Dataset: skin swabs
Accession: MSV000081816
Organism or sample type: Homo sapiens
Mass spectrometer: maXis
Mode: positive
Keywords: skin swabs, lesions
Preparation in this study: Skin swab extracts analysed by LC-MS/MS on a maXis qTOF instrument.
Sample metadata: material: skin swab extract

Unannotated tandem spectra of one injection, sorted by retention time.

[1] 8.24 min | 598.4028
++++ [>50%]	598.3973
++ [4-15%]	110.1057	133.0843	181.1142	297.2799	314.3119	391.3535	401.1351	435.3441	477.0061	559.4792	578.4883	595.9124
+ [<4%]	89.0580	176.1481	242.1110	271.1437	315.2738

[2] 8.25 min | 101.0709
++++ [>50%]	101.0704
+++ [15-50%]	100.5078	101.0025
++ [4-15%]	100.0760

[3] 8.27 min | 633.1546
++++ [>50%]	633.1564
+++ [15-50%]	132.0974	169.1847	217.1864	228.1248	265.0238	283.2536	296.8855	309.2690	314.1803	333.2676	357.0660	358.0706	371.0999	373.0988	451.2473	483.2561	576.9007

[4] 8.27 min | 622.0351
++++ [>50%]	619.4229	622.0316
+++ [15-50%]	619.6541	619.9292	620.4103
++ [4-15%]	142.9054	176.9729	199.2056	232.9149	299.3099	396.2526	447.2934	528.7180	540.0078	546.3325	618.4823	618.9351	619.4712

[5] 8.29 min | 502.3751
++++ [>50%]	117.0909	173.1508	175.1328	499.3950
+++ [15-50%]	85.1032	115.1136	173.1888	221.1735	317.2184	334.2292	336.2238	349.2575	464.3526	477.4080	493.4077	500.3688	500.4063	502.3813

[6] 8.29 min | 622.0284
++++ [>50%]	622.0292
+++ [15-50%]	414.9524	540.0018	619.4207	620.4186
++ [4-15%]	85.1018	109.0736	171.1021	232.9180	263.1159	271.2607	311.9437	331.9567	346.7236	475.9981	618.6966	619.9371	620.4833

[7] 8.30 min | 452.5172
++++ [>50%]	452.5161
+++ [15-50%]	98.9804	151.0777	226.1149	228.2615	413.7803	437.3421
++ [4-15%]	87.0403	181.0975	292.1984	375.3405	387.3282	395.2112	435.3152	436.2364
+ [<4%]	205.1563	270.3047

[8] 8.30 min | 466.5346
++++ [>50%]	466.5352
++ [4-15%]	98.9835	225.0509	242.2787	384.2118	398.8442	464.3033	464.8285
+ [<4%]	195.0016	230.9210	254.8890	303.8600	329.9892	335.0553	368.2145	410.1759	448.4612	464.0268

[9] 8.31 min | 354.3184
++++ [>50%]	331.3001	354.3176
+++ [15-50%]	313.2917	332.3073
++ [4-15%]	99.0612	101.0410	103.0737	113.0776	115.0809	140.0872	145.1043	147.0808	228.1261	241.2011	254.2532	293.2925	332.3496	335.2742

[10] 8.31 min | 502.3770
++++ [>50%]	115.1113	117.0917	173.1555	175.1347
+++ [15-50%]	116.0758	116.1156	121.0641	159.1412	182.0627	234.1874	235.1894	349.2501	385.1887	425.3203	461.3324	499.2686	499.3918	500.3141

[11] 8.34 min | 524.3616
++++ [>50%]	522.5973	524.3646
++ [4-15%]	89.0764	133.0923	231.1940	243.1756	272.1972	347.2794	371.2487	389.2431	522.5273
+ [<4%]	174.0168	191.1444	263.2286	282.2720	307.2451	500.0155	518.3826

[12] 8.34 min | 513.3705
++++ [>50%]	173.1544	510.3481	510.8473	511.3483
+++ [15-50%]	156.1428	175.1556	177.1462	185.1351	206.0803	214.1522	231.1911	243.1693	289.2354	347.2850	349.2551	361.1286	421.1599	486.3456

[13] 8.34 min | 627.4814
++++ [>50%]	261.2216
+++ [15-50%]	319.2650
++ [4-15%]	115.0750	117.0892	127.1357	193.1238	199.1621	228.1191	262.2308	291.2131	309.1945	319.2365	355.0645	356.0722	359.0328	371.0927	377.3160	625.4055

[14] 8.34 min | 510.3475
++++ [>50%]	510.3414
+++ [15-50%]	81.0297	175.1322	228.1211	499.8630
++ [4-15%]	115.1109	117.0917	123.0402	135.0992	183.2059	185.1381	203.1346	250.1859	254.1408	311.2147	336.2655	473.3025	507.8595

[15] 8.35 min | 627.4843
++++ [>50%]	261.2222	319.2609
+++ [15-50%]	233.1739	262.2236	320.2668	627.4918
++ [4-15%]	110.0756	115.0749	117.0930	128.1606	175.1109	261.1341	291.2113	301.2513	319.3459	359.2882	377.3129	378.3406

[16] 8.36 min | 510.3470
++++ [>50%]	510.3444
+++ [15-50%]	173.1530	174.1588	185.1344	231.1986	499.3414
++ [4-15%]	98.9819	117.0885	119.0952	139.1105	175.1376	233.9352	342.9422	402.8852	417.1972	451.3483	471.8028	508.3152

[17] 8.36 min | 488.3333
++++ [>50%]	488.3305
+++ [15-50%]	99.1086	107.9659	351.7006	446.3228	477.8396
++ [4-15%]	130.0850	133.0988	177.1162	192.9747	265.1646	275.0594	331.1780	331.2041	337.2510	387.3596	437.2530	445.3081

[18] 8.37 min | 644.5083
++++ [>50%]	261.2209	644.5038
+++ [15-50%]	89.0665	107.0413	117.0920	163.1142	173.1344	175.1380	186.1327	228.1174	270.0508	273.1997	391.3036	431.2771	600.8853	627.4880	641.4119	642.4347

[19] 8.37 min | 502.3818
++++ [>50%]	101.0627	154.0025	159.1391	173.1687	175.1267	215.1605	257.2156	336.0959	370.7385	398.2880	441.7531	443.2086
+++ [15-50%]	82.9426	329.2795	383.8010	499.2592	500.3913	500.5367

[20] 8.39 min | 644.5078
++++ [>50%]	261.2206	644.5021
+++ [15-50%]	117.0895	175.1349	200.2110	228.1162	263.1931	271.0596	348.1140	460.7074	490.2708	499.2726	499.3506	559.3365	619.3590	624.3937	628.4990	641.4348

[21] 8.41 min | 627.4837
++++ [>50%]	251.1646	261.2197	320.2684	627.4861
+++ [15-50%]	105.0687	133.0591	138.9071	164.1176	183.2151	193.1226	213.2220	250.9714	262.2280	282.7894	294.0063	319.2640	361.1566	366.1642

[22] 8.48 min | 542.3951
++++ [>50%]	115.1119	173.1541	233.1767	347.2801
+++ [15-50%]	81.0303	116.1157	214.1554	228.1358	231.1960	251.1839	289.2380	370.2599	387.2350	418.8048	429.2802	463.4094	487.3129	539.6285

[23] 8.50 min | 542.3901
++++ [>50%]	115.1105
+++ [15-50%]	81.0308	99.0814	101.0923	117.0908	173.1514	174.1562	175.1310	185.1364	214.1549	231.1995	232.1981	233.1713	273.1703	349.2509	429.2757
++ [4-15%]	371.2462	463.3969

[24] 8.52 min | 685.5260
++++ [>50%]	261.2209
+++ [15-50%]	319.2619
++ [4-15%]	107.0472	127.1470	175.1316	193.1238	233.1484	233.1756	262.2184	291.2190	301.2562	309.2070	320.2643	349.2610	377.3125	378.3047	435.3471	683.5560

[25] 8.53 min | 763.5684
++++ [>50%]	117.0914	173.1535
+++ [15-50%]	115.1101	175.1330	231.1988	233.1753	234.1763
++ [4-15%]	101.0935	115.0709	116.1138	174.1614	176.1383	290.2086	291.2162	349.2585	350.2635	407.3028	761.5701

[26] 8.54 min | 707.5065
++++ [>50%]	707.5068
+ [<4%]	197.1259	313.1947	445.2823	621.3944	622.4002	691.6258	703.5464	704.5296	705.5010

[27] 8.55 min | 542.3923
++++ [>50%]	173.1510
+++ [15-50%]	81.0274	115.1119	117.0903	175.1310	175.1532	231.1997	233.1734	313.3097	338.8920	347.2723	369.2664	429.2850	443.1227	499.3962	539.4224	539.5875	539.6161

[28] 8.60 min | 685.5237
++++ [>50%]	177.1302	319.2598
+++ [15-50%]	117.0897	164.1105	191.1221	199.2032	221.1510	228.1252	235.1659	261.2215	262.2299	309.2047	369.2900	525.3541	545.3587	683.4709	683.9777	685.5217

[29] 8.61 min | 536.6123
++++ [>50%]	536.6108
++ [4-15%]	298.3430
+ [<4%]	115.1001	190.9004	228.1207	229.1214	257.8524	271.7978	273.7907	282.2777	284.3246	292.1090	299.3061	381.8072	471.8053	489.8089	489.9424	533.3044

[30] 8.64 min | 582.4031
++++ [>50%]	582.4045
++ [4-15%]	116.1189	117.0878	246.8613	265.1834	291.2286	307.2111	339.2431	345.2657	347.2798	389.2682	455.3439	462.2819	465.2116	563.3983	571.9080	579.6677	579.9128

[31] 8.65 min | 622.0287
++++ [>50%]	622.0305
+++ [15-50%]	619.5020
++ [4-15%]	115.0826	233.1796	289.9480	295.1000	415.7424	466.4670	477.9925	492.3006	496.9735	530.8778	540.0211	555.0015	589.4050	619.9235	620.3875	620.5084

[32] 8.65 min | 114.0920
++++ [>50%]	114.0884
+++ [15-50%]	113.0154	113.0660

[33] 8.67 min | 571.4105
++++ [>50%]	115.1101	173.1529
+++ [15-50%]	101.0913	117.0869	175.1341	214.1542	228.1171	231.1945	243.1779	291.2225	347.2874	487.3345
++ [4-15%]	81.0312	115.0720	116.1158	289.2352	349.2621	425.3158

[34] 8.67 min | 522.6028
++++ [>50%]	522.5981
++ [4-15%]	82.9475	228.1151	296.3252	322.0186	342.7701	418.9982	440.9375
+ [<4%]	270.3141	307.7873	354.0660	381.3525	442.7468	455.7334	463.3468	505.3467	517.2635	519.2789

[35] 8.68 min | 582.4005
++++ [>50%]	582.4020
+ [<4%]	99.0820	117.0932	133.0866	139.1102	158.9828	173.1561	231.1968	233.2015	247.0098	272.1981	312.2736	361.2275	563.3751	571.4556	579.9249	580.4029	580.7069

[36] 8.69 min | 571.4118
++++ [>50%]	173.1537
+++ [15-50%]	81.0310	115.1119	117.0904	231.1965
++ [4-15%]	101.0965	232.1936	233.1721	324.8550	329.2076	369.2539	371.2403	389.2475	427.3076	429.2860	445.3155	485.3393	559.3868

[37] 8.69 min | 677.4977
++++ [>50%]	677.4956
++ [4-15%]	175.1313	555.4216	662.6632	675.3863
+ [<4%]	115.0733	184.0706	186.0969	188.9111	228.1189	234.1764	258.9774	318.2070	359.2655	517.3373	539.3493	595.4863	616.1935

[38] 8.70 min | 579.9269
++++ [>50%]	115.1115	173.1549	231.1939
+++ [15-50%]	176.1400	214.1511	243.1813	257.2350	301.2227	331.2084	347.2765	368.2859	369.0423	372.2499	405.3230	417.3085	541.4459	561.4792	571.4095

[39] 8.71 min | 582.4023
++++ [>50%]	582.4026
+ [<4%]	115.1143	173.1460	182.1221	214.1555	273.1734	283.2810	347.2747	361.2191	505.3159	562.8528	563.3663	571.9160	579.6655	579.9196	580.4159	580.6071	580.6658

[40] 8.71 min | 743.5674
++++ [>50%]	261.2203	319.2613
+++ [15-50%]	193.1206	262.2244	309.2039	320.2698	743.5640
++ [4-15%]	127.1446	149.0948	175.1098	228.1264	249.9863	301.2495	310.2106	311.9329	377.3021	435.3446	741.2318

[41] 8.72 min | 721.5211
++++ [>50%]	721.5177
++ [4-15%]	119.0850	291.2205	467.3055	472.1071	596.3861	635.3891	661.9456	663.4482	717.5485	718.5521	719.3977	719.5694
+ [<4%]	171.0609	309.2912	402.3282	693.3980	719.6796

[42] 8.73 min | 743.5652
++++ [>50%]	261.2202	319.2585
+++ [15-50%]	127.1474	193.1200	262.2188	661.4779	743.5628
++ [4-15%]	99.0847	117.0913	203.1408	218.0904	259.2061	291.2206	305.1181	320.2663	484.3269	493.3979	617.4406

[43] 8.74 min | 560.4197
++++ [>50%]	117.0908	175.1339
+++ [15-50%]	115.1071	173.1532	174.1583	176.1352	228.1252	233.1721	259.8195	291.7116	425.3354	483.3387
++ [4-15%]	185.1878	233.2097	297.2758	307.2549	407.2823	498.3558

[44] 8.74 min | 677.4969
++++ [>50%]	677.4969
++ [4-15%]	115.0723	175.1345	181.9431	184.0793	228.1225	232.9489	238.1453	342.7601	489.0393	507.2234	510.0560	617.4285	632.6535	675.3644
+ [<4%]	233.1712	331.1605	502.9095

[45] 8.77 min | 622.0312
++++ [>50%]	622.0301
++ [4-15%]	227.9207	255.1182	270.9315	290.9280	311.9491	378.7396	391.9643	399.3076	415.3222	467.2826	471.3110	477.9975	481.1128	591.3749	619.4222	619.5416	620.3994

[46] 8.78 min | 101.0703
++++ [>50%]	101.0693
+++ [15-50%]	101.0079

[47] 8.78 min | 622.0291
++++ [>50%]	622.0291
+++ [15-50%]	228.1201
++ [4-15%]	176.1426	190.9045	196.0961	212.8963	226.9064	245.9343	255.2665	269.0879	281.8880	289.9494	310.0092	335.2575	349.9638	461.2879	540.9999	618.9276

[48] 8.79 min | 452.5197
++++ [>50%]	452.5178
+++ [15-50%]	228.1190
++ [4-15%]	100.9850	133.0770	137.1301	153.1642	266.2007	270.3104	321.1980	353.0548	355.3433	395.1696

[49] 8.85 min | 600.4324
++++ [>50%]	115.1112	173.1541	231.1955
+++ [15-50%]	76.0763	117.0954	175.1303	189.1503	228.1248	243.1772	281.2481	347.2813	369.2680	371.2408	427.3107	503.3592	524.3552	544.3914	598.5087

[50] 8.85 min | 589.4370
++++ [>50%]	115.1110	117.0888	175.1324
+++ [15-50%]	99.0763	101.1018	173.1503	176.1387	203.1647	227.1189	228.1167	233.1735	234.1763	292.2254	316.7261	587.5568
++ [4-15%]	173.1805	428.9030	587.4781

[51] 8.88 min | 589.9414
++++ [>50%]	115.1117	117.0906	173.1543	175.1324
+++ [15-50%]	115.0775	118.0928	231.1930	233.1731	291.2189	587.5472	588.4086
++ [4-15%]	160.1401	174.1539	234.1740	282.1714	308.3078	351.2725	524.0032

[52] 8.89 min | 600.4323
++++ [>50%]	115.1102	117.0919	173.1542	231.1963
+++ [15-50%]	101.0973	118.0920	175.1334	185.1301	228.1204	233.1725	243.1782	255.1595	347.2812	348.2863	369.2748	371.2396	387.2660	543.3838

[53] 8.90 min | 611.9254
++++ [>50%]	611.9260
++ [4-15%]	115.1125	608.6960	609.6927
+ [<4%]	99.0792	173.1532	175.1630	214.1539	298.3462	301.2243	496.1562	550.6206	551.6200	600.4305	608.9513	609.4429	609.7444	609.9447

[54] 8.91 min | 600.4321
++++ [>50%]	115.1115	173.1530
+++ [15-50%]	117.0904	174.1549	175.1309	185.1319	214.1557	233.1753	243.1732	289.2368	347.2828	427.2986
++ [4-15%]	228.1176	272.2041	311.2169	369.2575	371.2562	429.2752

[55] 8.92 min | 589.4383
++++ [>50%]	99.0826	115.0760	115.1116	117.0886	173.1566
+++ [15-50%]	117.1130	175.1316	176.1438	177.1616	206.1311	213.0107	231.2110	232.2180	233.1739	241.1348	291.1954	291.2259	587.5600

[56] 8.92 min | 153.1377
++++ [>50%]	153.1359
+++ [15-50%]	112.0883

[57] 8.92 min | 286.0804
++++ [>50%]	228.1183
+++ [15-50%]	111.1166	229.1197
++ [4-15%]	240.2293	240.8762	262.9047	284.3316
+ [<4%]	270.0430

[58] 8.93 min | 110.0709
++++ [>50%]	109.0748	110.0714
++ [4-15%]	108.8828

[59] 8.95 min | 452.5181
++++ [>50%]	452.5153
+++ [15-50%]	228.1205
++ [4-15%]	123.0495	221.9148	256.2978	270.3199	293.1901	298.3377	334.1218	395.0241	396.9963	417.2143	449.2321

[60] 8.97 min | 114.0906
++++ [>50%]	114.0904
+++ [15-50%]	113.0694
++ [4-15%]	113.0921

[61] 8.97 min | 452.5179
++++ [>50%]	452.5188
+++ [15-50%]	228.1168	270.3165
++ [4-15%]	127.0119	173.1146	189.0099	228.2612	246.8333	298.3472	304.8304	367.2166	393.1875	406.7858	415.3579	435.3945
+ [<4%]	228.1831

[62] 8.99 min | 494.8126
++++ [>50%]	318.7960
+++ [15-50%]	98.9859	181.1610	197.2223	228.0993	230.1237	246.8380	268.2660	273.8034	274.7978	325.8421	363.7899	404.8465	447.7596	471.7820	475.4061	489.8030	492.7987

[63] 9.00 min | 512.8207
++++ [>50%]	152.0782	177.1102	268.2976	281.0722	290.7911	296.1636	336.8008	344.2677	387.2222	399.0073	489.7900
+++ [15-50%]	173.0764	190.9057	191.9374	310.8139	358.9457	471.7930	477.8849

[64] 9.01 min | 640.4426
++++ [>50%]	640.4421
++ [4-15%]	115.1089	137.0081	257.1269	285.2899	637.9714	638.4993
+ [<4%]	228.1186	231.1918	272.1556	334.2184	398.8355	442.9228	451.7701	490.7831	514.2831	533.2473	638.6377

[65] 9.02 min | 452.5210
++++ [>50%]	452.5170
+++ [15-50%]	155.0511	270.3193	282.9586	419.2944
++ [4-15%]	158.9623	228.1174	256.8253	403.9877	450.3321

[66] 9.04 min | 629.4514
++++ [>50%]	115.1114	117.0890	173.1543
+++ [15-50%]	171.0205	174.1621	179.0735	214.1555	231.1909	301.7284	311.2275	312.2468	313.2037	429.2849	445.3099	445.3416	490.3758	543.3950	601.4468

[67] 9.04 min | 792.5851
++++ [>50%]	117.0916	173.1551	233.1722
+++ [15-50%]	99.0788	115.0749	115.1088	174.1581	175.1325	176.1368	231.1952	234.1799	289.2082	291.2169	349.2519	350.2818
++ [4-15%]	155.0997	228.1191	271.7209

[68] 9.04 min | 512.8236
++++ [>50%]	184.8930	228.1229	242.0807	245.2104	286.1719	287.1973	314.0001	322.9732	337.1042	338.3500	375.2376	377.8977	510.5048
+++ [15-50%]	123.1151	251.1769	364.7912	453.7954	497.3405

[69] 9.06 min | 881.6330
++++ [>50%]	881.6300
+ [<4%]	176.1264	293.1986	320.2567	416.8995	574.5063	621.4316	666.6799	671.7930	723.4657	795.5569	796.5448	814.5754	841.9982	877.6656	878.6403	879.5895	879.6509

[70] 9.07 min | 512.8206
++++ [>50%]	228.1195	243.8442
+++ [15-50%]	125.1328	173.1347	177.1135	254.2514	270.8095	288.8400	343.2471	391.1664	422.0137	424.6572	432.9953	455.9073	469.1631	471.0096	473.7861	511.2527

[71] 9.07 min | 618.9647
++++ [>50%]	117.0901	175.1323	233.1747
+++ [15-50%]	115.1128	116.1150	173.1525	228.1143	291.2167
++ [4-15%]	115.0749	118.0985	174.1523	176.1361	231.1629	231.1968	282.3109	292.2215	453.8318	562.9725

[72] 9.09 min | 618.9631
++++ [>50%]	115.1110	117.0914	173.1513	233.1729
+++ [15-50%]	101.0982	174.1510	175.1322	175.1521	197.2177	231.1708	233.1476	234.1747	291.2179	291.9822	349.2527	407.3043	415.9693	476.0229

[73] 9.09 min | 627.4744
++++ [>50%]	115.1115	117.0901	173.1545
+++ [15-50%]	81.0282	116.1137	214.1589	231.1951	233.1745	243.1770	313.1916	369.2576	371.2320	372.2542	387.2662	430.2833	543.3915	625.9503	627.4772

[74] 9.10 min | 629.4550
++++ [>50%]	115.1127	117.0901	173.1516
+++ [15-50%]	81.0299	118.0937	175.1424	214.1546	231.1987	243.1798	248.1901	272.1951	273.2008	289.2360	347.2774	371.2457	427.3117	429.2805	627.4257
